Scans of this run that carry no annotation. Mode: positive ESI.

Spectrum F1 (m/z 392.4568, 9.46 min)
strong (>30%): 96.0789 98.9638 137.1266 155.1460 159.1147 166.0747 207.0849 223.0278 226.2160 235.1012 294.2618 331.2726 342.1831 365.2086

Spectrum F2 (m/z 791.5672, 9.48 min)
strong (>30%): 188.9986 211.0731 220.1102 226.9505 229.9699 319.2469 369.2549 383.2799 391.1057 393.3087 549.3630 787.4534 789.4395 789.5447

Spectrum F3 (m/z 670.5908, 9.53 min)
strong (>30%): 291.1812 398.2540 454.3168 502.2859 503.2903
medium (5-30%): 185.1166 238.1432 239.1631 251.1433 292.1859 413.2870 453.3096 455.3192 504.2846

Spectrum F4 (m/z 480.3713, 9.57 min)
strong (>30%): 123.1213 166.0443 209.1351 231.7573 262.0911 275.1130 309.1628 387.2160 441.8556 442.3573 448.3252 477.3050 478.2860 478.5343

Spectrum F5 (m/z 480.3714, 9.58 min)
strong (>30%): 133.0289 151.1497 155.1788 174.0995 184.8881 217.0746 273.0511 305.2707 358.6982 397.1317 409.0254 432.8215 433.1652 460.3125

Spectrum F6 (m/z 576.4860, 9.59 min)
strong (>30%): 143.1124 159.9699 183.1026 184.1069 239.1040 358.0502 458.2458 566.4077 573.3138 573.3652 573.3948 573.5912 574.4009 574.9218

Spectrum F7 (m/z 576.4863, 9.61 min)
strong (>30%): 166.0726 190.9108 240.9320 320.2049 425.2496 426.2157 450.2743 460.2438 498.3098 499.3264 510.2310 541.2970 573.3983 574.3767

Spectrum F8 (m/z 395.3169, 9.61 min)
strong (>30%): 217.1506 222.1467 239.1130 266.1338 284.1443 303.1428 331.1507 341.0813 357.2144 368.2388 370.2852 393.2028 393.2601 393.3307

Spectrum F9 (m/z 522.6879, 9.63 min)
strong (>30%): 136.0732 155.1859 176.1426 191.0452 292.1393 371.1658 439.2487 443.2617 456.8401 493.3271 507.4335 519.3762 520.2814 520.5724

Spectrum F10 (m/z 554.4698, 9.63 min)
strong (>30%): 191.0727 192.1056 334.1517 436.2634 462.3843 486.8599 491.3445 492.3022 537.7737 542.3892 543.8985 550.7075 551.3910 552.6098

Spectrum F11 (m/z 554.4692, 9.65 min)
strong (>30%): 133.0904 138.0323 191.1001 231.0304 248.1697 275.0994 314.2321 355.3659 524.3736 543.3784 543.8870 551.6389 551.8838 552.3898

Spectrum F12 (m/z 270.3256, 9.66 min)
strong (>30%): 89.0874 95.0877 147.0863 158.9565 176.0157 187.0378 193.1191 199.7626 215.1748 239.0294 255.1590

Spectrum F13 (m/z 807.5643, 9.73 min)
strong (>30%): 299.1678 329.2425 336.2362 366.2337 368.2050 396.2530 398.2096 430.1877 432.2008 433.2036 480.2921 522.5961 718.2578 805.5182

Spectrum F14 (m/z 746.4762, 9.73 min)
strong (>30%): 640.2730 641.2769 642.2782
medium (5-30%): 255.0609 329.2413 388.2702 418.7288 494.5817 640.3553 643.2846 644.2825 714.4622 727.4144 744.4849

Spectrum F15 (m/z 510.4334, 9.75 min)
strong (>30%): 508.5771
medium (5-30%): 163.0727 206.1241 301.2259 327.2111 395.1741 399.2154 444.8511 479.3021 499.8505 507.1378 507.3514 508.3126 508.4068

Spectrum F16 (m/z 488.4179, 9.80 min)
strong (>30%): 211.1168 287.1172 325.7874 335.2150 352.8943 356.2895 369.3167 387.2786 408.2120 430.1049 477.3412 481.2529 485.0383 486.3610

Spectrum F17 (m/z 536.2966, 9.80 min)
strong (>30%): 165.1812 172.1145 278.1666 282.2720 349.0641 363.0758 366.0851 419.2403 433.2845 461.3156 532.8606 533.3691 533.8634 534.3419

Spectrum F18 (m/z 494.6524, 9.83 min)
strong (>30%): 158.9656 226.9499 394.0630 491.3325 492.3041
medium (5-30%): 155.0941 200.1087 224.9071 275.1555 362.9686 396.2109 446.5439 455.9197 491.5536

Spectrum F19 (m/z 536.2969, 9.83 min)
strong (>30%): 105.0654 116.0528 140.1454 152.9479 224.1199 238.8510 267.1113 311.0091 349.0653 351.0645 365.0922 496.3326 532.3740 534.3732

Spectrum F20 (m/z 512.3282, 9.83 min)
strong (>30%): 226.9531 414.3295 509.5841 510.3435
medium (5-30%): 139.1170 143.9703 196.8873 254.2919 256.3015 317.1420 339.2014 446.1571 471.3405 510.5876

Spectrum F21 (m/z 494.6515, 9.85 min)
strong (>30%): 158.9594 187.0381 226.9496 242.2852 270.3182 288.9278 362.9307 453.3386
medium (5-30%): 150.0724 241.0924 309.1242 334.1956 492.3054 492.5549

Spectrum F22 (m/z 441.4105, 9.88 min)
strong (>30%): 157.1133 188.9334 260.9649 271.2026 289.1848 329.2450 334.1450 363.6977 385.3476 407.6859 425.3786 427.3542 438.4991 439.3547

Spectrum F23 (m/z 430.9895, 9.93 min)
strong (>30%): 226.9518
medium (5-30%): 158.9614 177.1663 187.0832 221.1361 277.2592 294.9377 340.0966 382.2069 411.2047 424.2234 428.2659 429.2468 429.3117

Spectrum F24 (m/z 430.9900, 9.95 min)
strong (>30%): 226.9518
medium (5-30%): 90.9871 158.9619 182.8881 191.1801 223.1293 226.9953 252.8757 304.1169 319.8806 320.8645 351.7066 371.1546 413.2978

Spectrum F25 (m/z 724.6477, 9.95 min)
strong (>30%): 467.1094 556.3340 722.5024
medium (5-30%): 149.1037 226.9513 319.1976 331.2047 334.2138 346.2271 469.1101 557.3412 592.8078 720.4708 721.4667

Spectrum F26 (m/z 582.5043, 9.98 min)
strong (>30%): 141.1618 143.0739 162.9100 226.9501 253.2617 279.1775 329.1757 443.6764 447.9075 461.7682 513.3737 516.2077 539.0434 542.8109

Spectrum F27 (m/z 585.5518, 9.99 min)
strong (>30%): 443.3423 473.2391 542.4244 582.4069 582.9102 583.9141
medium (5-30%): 197.1387 363.3175 406.1956 421.7673 478.3307 569.6500 582.7047 583.4076

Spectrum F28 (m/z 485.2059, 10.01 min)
strong (>30%): 172.1141
medium (5-30%): 116.0510 118.0514 150.1720 173.1189 174.1106 351.7094 430.7850 439.1294 440.1399 441.1307 452.7928 482.5311 483.2526

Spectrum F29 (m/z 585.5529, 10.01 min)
strong (>30%): 542.4414 582.4006 582.8998
medium (5-30%): 152.0532 201.0921 259.1245 301.1113 310.8893 339.1261 450.3402 482.6922 484.3287 583.4064 583.9006

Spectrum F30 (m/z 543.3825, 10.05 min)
strong (>30%): 339.1342
medium (5-30%): 340.1384 428.2094 429.2154
weak (<5%): 341.1443 439.2166 527.4594

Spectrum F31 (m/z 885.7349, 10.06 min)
strong (>30%): 413.2635 494.5635 495.2991 495.5682 496.3004
medium (5-30%): 301.1389 339.1380 410.4673 414.2727 497.3074 499.3727 522.5978 537.3351 882.6056

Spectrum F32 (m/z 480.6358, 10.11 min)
strong (>30%): 154.0813 163.1074 172.1161 220.1416 261.7094 267.2108 284.2630 413.2722 414.2720 435.2059 440.2019 441.2045 441.3399 478.3189

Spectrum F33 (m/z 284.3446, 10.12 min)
strong (>30%): 97.0996 111.1152 123.1582 130.1699 144.1036 148.8432 151.1561 178.2293 228.2283 241.1748 259.8973 263.0572 266.3027 281.9900

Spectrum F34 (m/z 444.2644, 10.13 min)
strong (>30%): 128.9490 189.0938 191.1490 213.1651 214.1133 218.1088 226.9524 308.8876 362.9182 401.3379 410.0537 424.3691 442.2593 442.3268

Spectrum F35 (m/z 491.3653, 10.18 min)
strong (>30%): 137.1287 149.1372 209.1516 243.2811 265.1499 270.3173 288.9229 302.1548 361.1956 425.1365 425.2267 446.3537 488.8292 489.3820

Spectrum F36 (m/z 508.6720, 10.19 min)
strong (>30%): 171.0712 172.1087 177.1127 217.1232 226.9616 265.0656 271.1555 336.1363 344.8979 477.3030 483.3478 495.6755 506.3338 506.3792

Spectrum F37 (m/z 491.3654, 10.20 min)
strong (>30%): 216.9239 242.2831 267.1952 270.3206 297.7879 303.2731 309.9949 422.9564 423.6688 442.1258 450.3440 488.3394 488.8496 489.3839

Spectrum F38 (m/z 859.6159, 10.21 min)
strong (>30%): 261.1052 271.1336 289.1385 290.1467 413.2653 455.2412 475.3078 483.2296 593.3112 857.5426
medium (5-30%): 226.9530 329.1752 333.1330 466.5560

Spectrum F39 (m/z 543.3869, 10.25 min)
strong (>30%): 339.1353 475.3028 476.3054
medium (5-30%): 318.1598 340.1381 428.2098 477.3113
weak (<5%): 171.0651 317.1574 319.1638 429.2113

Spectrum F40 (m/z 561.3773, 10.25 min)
strong (>30%): 355.1090 356.1102 444.1811
medium (5-30%): 141.0123 168.0882 315.3889 318.1644 344.2065 357.1107 358.1041 445.1883 490.7999 559.3812 559.5118

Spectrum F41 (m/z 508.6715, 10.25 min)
strong (>30%): 158.9636 226.9522 254.1672 256.2964 270.3130 284.2935 306.8958 308.9022 414.0970 442.8983 451.2474 465.0048 472.2852 485.7913

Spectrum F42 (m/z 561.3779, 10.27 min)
strong (>30%): 355.1093
medium (5-30%): 356.1133 357.1093 444.1857 445.1853 446.1861 559.3839
weak (<5%): 318.1690 558.5555 559.5101

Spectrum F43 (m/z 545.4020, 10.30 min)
strong (>30%): 339.1347 428.2094 475.3032
medium (5-30%): 340.1370 429.2133 476.3040
weak (<5%): 341.1412 393.3034 477.3141

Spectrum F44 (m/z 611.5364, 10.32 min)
strong (>30%): 475.3013 475.3816
medium (5-30%): 107.0955 158.9651 175.1544 180.1113 215.1439 226.9508 239.1470 382.2155 388.8736 500.3480 555.3065 609.4426

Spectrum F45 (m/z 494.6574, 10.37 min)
strong (>30%): 226.9496 430.9157 492.5450
medium (5-30%): 115.0767 148.9657 158.9608 272.8102 277.2158 288.9314 351.2468 362.9203 367.0493 487.1260 491.2747

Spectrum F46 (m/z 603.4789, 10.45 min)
strong (>30%): 186.1350 201.0451 243.1766 297.8130 313.1784 313.2524 430.9037 467.3277 473.3553 500.2320 585.5313 601.3664 601.4113 601.4614

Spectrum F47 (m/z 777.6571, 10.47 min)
strong (>30%): 363.2121
medium (5-30%): 251.1617 252.1637 291.1939 307.1819 331.1893 349.2103 351.1756 364.2181 475.2608 517.3496 532.3437 631.3807 745.4987

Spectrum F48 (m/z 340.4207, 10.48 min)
strong (>30%): 134.9898 150.9716 153.1212 179.9751 203.0081 207.9860 275.1329 305.3014 322.3146 330.0322 338.3404

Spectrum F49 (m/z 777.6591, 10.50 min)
strong (>30%): 363.2131
medium (5-30%): 226.9465 251.1584 364.2194 475.2654 517.3467 518.3577 531.3310 533.3360 559.3655 631.3763 729.4817 774.5232 775.5344

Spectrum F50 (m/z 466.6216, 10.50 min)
strong (>30%): 135.0776 158.9681 182.0955 212.1423 213.1401 214.2485 226.9506 270.2462 270.3313 284.0902 337.1885 393.3112 400.9382 459.4312

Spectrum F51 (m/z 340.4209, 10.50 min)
strong (>30%): 100.9323 109.1043 163.1445 178.8980 187.1109 193.0865 206.9453 212.2028 261.0611 288.7817 301.0842 320.3288 321.3126 338.3352

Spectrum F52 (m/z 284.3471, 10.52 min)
strong (>30%): 127.1420 148.9196 198.0567 205.1913 257.0701 263.8884

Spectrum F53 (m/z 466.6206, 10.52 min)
strong (>30%): 212.1479 243.2881
medium (5-30%): 182.1061 212.0404 215.2545 242.2855 270.3115 332.8089 394.3982 412.2454 423.3168 463.7705 464.3267 464.3707

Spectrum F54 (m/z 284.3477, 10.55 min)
strong (>30%): 49.9223 84.0690 109.1002 138.1244 148.9368 176.8412 197.1505 216.9241 218.9609 243.9219 246.8271 252.7683 263.9015 265.1735

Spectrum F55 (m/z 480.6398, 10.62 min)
strong (>30%): 121.0988 226.1567 242.2834 270.1381 288.0313 319.1935 355.1664 399.2224 424.0950 441.2951 442.3185 459.3584 468.6602 478.3553

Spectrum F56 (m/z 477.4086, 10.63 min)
strong (>30%): 129.0723 139.0379 203.1383 226.9504 253.8798 256.2972 341.2088 356.3299 376.3589 395.3551 461.3694 474.3380 474.8045 475.3132

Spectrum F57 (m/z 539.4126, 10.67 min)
strong (>30%): 171.0638 426.2590 457.3053 536.5798 537.5748
medium (5-30%): 178.9912 231.0279 243.1766 285.2419 404.9156 459.3020 536.3058 536.9651 537.3818

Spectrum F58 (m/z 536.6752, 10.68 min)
strong (>30%): 149.1311 171.0625 226.9524 341.2592 343.2585 426.2550 438.5142 444.5061 457.3068 458.3166 533.8779
medium (5-30%): 140.0630 284.2925 503.3385

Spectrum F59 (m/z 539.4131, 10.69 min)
strong (>30%): 457.3075 458.3077 459.3100 503.3335 536.5731 537.5787
medium (5-30%): 171.0632 266.1352 323.2631 336.9290 426.2482 466.9860 518.2294 537.4367

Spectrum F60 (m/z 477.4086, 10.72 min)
strong (>30%): 171.0667 395.3157 475.3186
medium (5-30%): 149.1382 200.0330 241.1478 359.6770 359.7374 381.3086 396.3179 474.3247 475.1486 475.3784 475.8212

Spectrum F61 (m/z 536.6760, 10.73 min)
strong (>30%): 121.0608 241.1571 251.1601 284.2965 327.6534 341.2590 353.4057 417.2338 453.7778 457.2984 471.7841 533.3658 534.3885 534.5414

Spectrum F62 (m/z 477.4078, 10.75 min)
strong (>30%): 171.0619 181.0550 382.2383 395.3153 474.0739 474.3209 475.3448
medium (5-30%): 121.0944 147.9959 263.2036 284.8118 413.1348 433.3163 437.3188

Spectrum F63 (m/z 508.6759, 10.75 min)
strong (>30%): 110.1022 158.9675 221.1127 224.7763 226.9471 257.2776 259.9340 261.1093 270.3185 308.8895 441.2937 476.9423 505.3066 506.5587

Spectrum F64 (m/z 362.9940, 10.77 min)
strong (>30%): 158.9638 226.9504
medium (5-30%): 151.0938 215.0737 226.8428 227.9591 228.9607 240.9227 284.2923 301.1776 329.1830 360.2386 361.2391
weak (<5%): 225.1197

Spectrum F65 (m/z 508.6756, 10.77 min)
strong (>30%): 47.0337 142.9334 184.8954 189.0131 208.0404 270.3104 285.3395 289.2285 306.8901 371.1657 393.3125 443.3406 465.3816 469.3546

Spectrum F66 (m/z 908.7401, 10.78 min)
strong (>30%): 226.9496 362.9220 398.2304 634.8796
medium (5-30%): 294.9441 385.2197 386.2195 399.2319 412.3912 430.9152 494.5747 498.9034 566.8892 770.8456

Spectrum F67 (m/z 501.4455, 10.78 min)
strong (>30%): 184.8854 226.9517
medium (5-30%): 135.0059 158.9636 177.1192 227.9573 235.0623 252.8763 297.1642 301.2121 362.9250 363.3326 388.8488 499.3048

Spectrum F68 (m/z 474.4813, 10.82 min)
strong (>30%): 160.1136 179.1162 200.9518 226.9534 229.1261 234.1111 268.9587 281.9007 441.2560 457.3347 457.4028 471.3300 472.3274 472.4807

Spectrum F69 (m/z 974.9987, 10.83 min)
strong (>30%): 226.9516 290.1554 374.2138 375.2156
medium (5-30%): 158.9646 309.9956 362.9259 376.2227 523.6098 634.8618 746.3455 757.3851 838.8380 973.4682

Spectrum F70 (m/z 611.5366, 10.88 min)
strong (>30%): 158.9628 172.1201 226.9480 311.1142 362.9395 378.8995 457.2197 498.3102 499.3021 500.2849 608.3408 608.6678 608.7495 609.4482

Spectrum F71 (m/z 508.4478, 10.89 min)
strong (>30%): 158.9649 237.2240 253.9114 254.2762 258.2966 286.1060 318.8060 346.7968 404.9044 449.7993 489.3731 504.8351 505.4702 506.5685

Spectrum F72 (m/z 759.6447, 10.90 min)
strong (>30%): 226.9514 251.1661 265.1392 517.3517 518.3581 531.3275 532.3290
medium (5-30%): 137.1274 164.1499 289.1469 522.5911 566.8966 571.3757 757.4748

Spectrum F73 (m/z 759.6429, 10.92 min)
strong (>30%): 517.3527 518.3491 531.3286
medium (5-30%): 137.0213 226.9529 251.1608 253.1833 408.9599 532.3384 533.3387 570.3859 571.3966 757.4926 757.5430

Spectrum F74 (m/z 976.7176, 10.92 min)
strong (>30%): 226.9530 374.2166
medium (5-30%): 105.0694 272.1409 362.9248 375.2173 376.2247 377.2317 430.9137 494.5700 495.5746 511.3334 702.8659 838.8520

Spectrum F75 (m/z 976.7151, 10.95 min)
strong (>30%): 374.2157
medium (5-30%): 226.9509 280.1806 290.1598 356.2051 362.9284 375.2180 376.2231 430.9201 438.5040 695.0608 702.8672 770.8796 838.8396

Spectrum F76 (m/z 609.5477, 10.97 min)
strong (>30%): 336.9283 472.8947 498.3151 499.3112 606.3666 606.8646 607.4494
medium (5-30%): 228.1659 255.1707 316.1620 458.3284 476.3268 567.4769 606.5114

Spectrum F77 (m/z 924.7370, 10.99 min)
strong (>30%): 226.9483 243.9390 257.1405 398.2311 400.2355 441.3360 448.9056 485.3513 566.8854 668.6415 906.5403 909.5468 922.0107 922.5421

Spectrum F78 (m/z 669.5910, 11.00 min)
strong (>30%): 226.9505 362.9253
medium (5-30%): 158.9646 159.1357 167.0901 277.1831 283.2692 332.8398 392.1767 430.9104 506.4153 601.3979 667.4675 667.9933

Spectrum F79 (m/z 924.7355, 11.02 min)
strong (>30%): 202.1178 398.2319 441.3381 485.3528 906.5521 922.0127 923.0123
medium (5-30%): 215.0659 294.9402 399.2313 442.3326 483.3530 787.8185 923.1374

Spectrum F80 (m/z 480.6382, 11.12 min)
strong (>30%): 122.0536 161.0875 226.0975 227.1040 228.2695 242.2856 256.2975 257.3037 280.9801 332.3612 387.6702 409.0325 464.5435 477.2998

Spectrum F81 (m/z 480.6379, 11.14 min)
strong (>30%): 134.0990 143.1059 207.0001 225.2365 309.1210 328.3500 338.3742 349.7874 397.3212 408.8151 416.3414 442.2993 471.7813 477.3606

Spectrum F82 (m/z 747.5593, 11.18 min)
strong (>30%): 709.3810 710.3834
medium (5-30%): 192.1372 226.9521 362.9305 474.7780 679.4349 680.4352 693.3476 709.5632 711.3717 712.3795 744.5061 745.5048

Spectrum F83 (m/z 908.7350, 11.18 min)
strong (>30%): 226.9507
medium (5-30%): 361.9241 362.9239 400.2416 430.9108 468.3540 498.8992 522.5966 566.8796 634.8808 770.8446 770.8596 844.5989 890.5759

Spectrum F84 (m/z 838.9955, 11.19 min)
strong (>30%): 226.9507 430.9126 702.8668
medium (5-30%): 158.9626 294.9361 362.9196 498.9004 566.8915 634.8756 703.8527 770.8553 772.8466 836.4376 836.5668

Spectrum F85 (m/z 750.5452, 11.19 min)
strong (>30%): 709.3798 710.3818 711.3799
medium (5-30%): 226.9498 288.9386 362.9258 395.1988 487.1769 679.4337 681.4340 693.3401 712.3810 713.3787 746.5838

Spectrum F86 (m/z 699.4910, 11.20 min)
strong (>30%): 158.9647 226.9523 362.9267 430.9150 498.9022 669.4766
medium (5-30%): 114.8532 159.9687 268.2588 294.9404 301.1442 543.2156 697.4392 699.4821

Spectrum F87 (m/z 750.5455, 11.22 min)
strong (>30%): 709.3788 710.3823 711.3788
medium (5-30%): 226.9495 551.1913 693.3506 712.3828 713.3957
weak (<5%): 333.1823 660.6456 679.4332 680.4325 694.3645 695.3434

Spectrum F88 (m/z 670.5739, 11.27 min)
strong (>30%): 158.9640 226.9507 330.2791 358.3056 360.3057 362.9290 430.9130 459.9493 469.3495 502.3367 528.3465 588.4045 652.4393 668.4827

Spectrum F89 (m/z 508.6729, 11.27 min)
strong (>30%): 172.1111 187.9783 197.1205 237.1087 256.2632 284.3262 318.0074 321.0001 372.1758 401.3583 453.8835 463.3442 464.3857 470.3699

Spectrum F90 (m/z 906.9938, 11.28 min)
strong (>30%): 226.9513 362.9261
medium (5-30%): 227.9544 294.9343 362.2044 430.9138 494.5649 498.8926 566.8845 634.8710 702.8749 770.8561 838.8386 845.5940

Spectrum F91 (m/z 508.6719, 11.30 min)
strong (>30%): 242.2876 257.3169 284.2915 306.8864 318.0033 355.9597 371.1644 381.3027 469.3194 470.3568 471.8080 505.4183 506.4961 506.5611

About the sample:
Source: Cyanobacteria
Mass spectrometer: maXis
Preparation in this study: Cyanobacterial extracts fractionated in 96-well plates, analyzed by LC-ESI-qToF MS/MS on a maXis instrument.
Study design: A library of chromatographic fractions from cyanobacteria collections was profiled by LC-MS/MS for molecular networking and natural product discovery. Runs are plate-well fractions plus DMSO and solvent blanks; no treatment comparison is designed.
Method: LC-ESI-qToF MS/MS, maXis
Dataset: Cyanobacteria
Repository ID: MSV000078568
